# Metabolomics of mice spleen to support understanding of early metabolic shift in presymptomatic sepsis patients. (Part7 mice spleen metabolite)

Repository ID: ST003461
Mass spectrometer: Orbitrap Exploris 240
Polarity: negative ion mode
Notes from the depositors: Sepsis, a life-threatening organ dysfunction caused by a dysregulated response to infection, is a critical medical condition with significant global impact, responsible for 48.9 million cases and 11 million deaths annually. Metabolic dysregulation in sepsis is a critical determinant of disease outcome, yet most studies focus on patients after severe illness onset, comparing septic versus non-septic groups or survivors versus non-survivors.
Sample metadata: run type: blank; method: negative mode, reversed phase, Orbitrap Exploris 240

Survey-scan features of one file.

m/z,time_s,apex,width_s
237.908,8,2.3e4,17
142.897,9,3.4e4,19
94.917,9,2.5e4,12
184.957,10,5.7e4,21
476.819,10,3.5e4,15
155.897,10,2.4e4,13
330.887,11,7.0e4,15
164.836,11,5.5e4,39
196.805,11,4.2e4,10
320.859,11,3.3e4,13
305.860,11,3.1e4,32
183.848,11,3.1e4,44
174.865,11,2.9e4,16
210.884,11,6.9e4,20
198.803,11,3.5e4,12
229.156,11,2.5e4,16
328.894,12,3.1e4,22
344.829,12,3.0e4,19
255.770,13,6.1e4,13
189.858,13,3.6e4,14
342.832,13,3.3e4,13
478.817,13,3.0e4,10
599.718,13,2.5e4,24
178.815,13,2.3e4,18
138.860,13,9.8e4,18
236.759,14,8.2e4,13
180.879,14,4.4e4,12
257.768,14,4.3e4,12
346.827,14,2.4e4,16
238.757,14,2.3e4,4
172.937,15,4.6e4,30
253.773,15,4.3e4,10
447.814,15,3.1e4,21
178.880,15,9.0e4,23
185.845,15,2.7e4,13
416.797,16,6.6e4,45
197.940,17,9.9e4,44
557.871,17,2.3e4,33
100.905,18,9.8e4,10
492.794,18,3.2e4,8
169.945,18,3.2e4,42
231.871,19,9.6e4,57
260.838,19,3.1e4,26
342.871,19,2.8e4,42
289.935,20,2.3e4,16
301.885,20,3.3e4,14
98.957,20,2.4e4,25
215.926,21,3.9e4,35
270.866,21,3.9e4,28
387.794,21,3.8e4,14
562.728,21,2.9e4,18
346.865,22,5.2e4,51
142.947,22,5.1e4,35
274.859,22,8.3e4,57
459.799,22,3.6e4,24
564.727,22,2.5e4,11
415.801,22,2.3e4,6
199.936,23,6.8e4,44
418.796,23,3.4e4,24
343.870,23,2.9e4,27
191.932,23,2.4e4,10
460.799,24,2.3e4,31
168.946,25,3.9e4,35
424.805,25,2.7e4,25
414.801,25,2.4e4,24
313.869,26,2.7e4,36
200.933,27,7.9e4,41
336.835,27,4.6e4,21
543.803,28,3.3e4,23
188.908,28,2.8e4,27
539.788,28,2.3e4,36
216.870,29,3.3e4,27
126.952,30,2.9e4,32
106.944,30,2.4e4,47
191.867,32,3.2e4,40
101.934,32,2.5e4,19
161.926,33,4.5e4,50
455.759,33,4.2e4,32
145.934,33,2.9e4,10
320.865,34,3.2e4,43
171.941,34,2.9e4,33
265.851,35,4.3e4,41
315.864,35,1.0e5,42
464.796,36,3.2e4,38
287.088,37,2.4e4,27
151.897,38,5.8e4,28
148.879,38,1.0e5,41
197.808,38,7.7e4,36
179.842,38,4.0e4,26
177.845,38,3.4e4,26
383.851,38,2.5e4,34
223.840,39,2.5e4,44
462.797,40,2.9e4,44
155.910,41,7.3e4,43
122.894,41,6.4e4,43
163.897,41,4.9e4,6
99.926,41,4.8e4,4
115.921,41,4.3e4,4
195.907,41,4.3e4,38
130.936,41,4.1e4,3
